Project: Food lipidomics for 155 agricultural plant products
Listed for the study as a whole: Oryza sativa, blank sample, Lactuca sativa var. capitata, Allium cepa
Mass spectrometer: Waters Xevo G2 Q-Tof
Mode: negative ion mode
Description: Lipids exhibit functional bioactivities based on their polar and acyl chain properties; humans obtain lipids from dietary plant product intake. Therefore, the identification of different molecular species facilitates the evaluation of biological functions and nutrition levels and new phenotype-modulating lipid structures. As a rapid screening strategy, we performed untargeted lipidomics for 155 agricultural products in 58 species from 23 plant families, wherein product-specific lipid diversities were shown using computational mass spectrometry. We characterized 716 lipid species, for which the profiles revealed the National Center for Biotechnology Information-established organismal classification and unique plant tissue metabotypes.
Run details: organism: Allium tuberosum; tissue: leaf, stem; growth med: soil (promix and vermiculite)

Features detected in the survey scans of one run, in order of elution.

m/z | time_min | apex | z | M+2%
776.618 | 4.87 | 6.2e3 | - | -
840.582 | 4.87 | 9.6e2 | - | -
758.603 | 4.88 | 8.8e2 | - | -
951.518 | 4.89 | 1.6e3 | - | -
1202.755 | 4.89 | 1.2e3 | 1 | -
778.623 | 4.89 | 1.0e3 | - | -
475.415 | 4.89 | 1.6e3 | 1 | -
1214.789 | 4.89 | 1.3e3 | - | -
1212.785 | 4.90 | 3.8e3 | - | -
176.844 | 4.90 | 2.3e3 | - | -
1167.790 | 4.90 | 1.3e3 | 1 | -
777.619 | 4.90 | 3.3e3 | - | -
450.352 | 4.90 | 1.5e3 | - | -
451.354 | 4.90 | 9.4e2 | - | -
180.840 | 4.90 | 9.2e2 | - | -
109.041 | 4.91 | 1.1e3 | - | -
1213.788 | 4.91 | 2.4e3 | - | -
935.519 | 4.91 | 2.3e3 | 1 | 51
952.504 | 4.91 | 8.9e2 | - | -
998.521 | 4.91 | 1.8e3 | - | -
1166.775 | 4.92 | 1.3e3 | - | -
158.975 | 4.94 | 1.2e3 | - | -
545.421 | 4.94 | 9.3e2 | - | -
833.618 | 4.95 | 8.3e2 | 1 | -
802.567 | 4.95 | 1.5e3 | - | -
999.531 | 4.95 | 1.0e3 | - | -
589.506 | 4.96 | 8.8e2 | - | -
840.587 | 4.97 | 1.2e3 | - | -
588.502 | 4.97 | 2.1e3 | - | -
832.603 | 4.97 | 1.7e3 | - | -
952.515 | 4.97 | 9.5e2 | - | -
542.495 | 4.97 | 6.3e3 | 1 | 8
100.934 | 5.00 | 1.8e3 | - | -
997.526 | 5.00 | 1.6e3 | - | -
997.520 | 5.00 | 2.1e3 | - | -
832.612 | 5.00 | 9.1e2 | - | -
864.639 | 5.01 | 1.9e3 | - | -
953.534 | 5.02 | 2.7e3 | - | -
988.630 | 5.02 | 8.3e2 | - | -
891.656 | 5.03 | 1.4e3 | 1 | 29
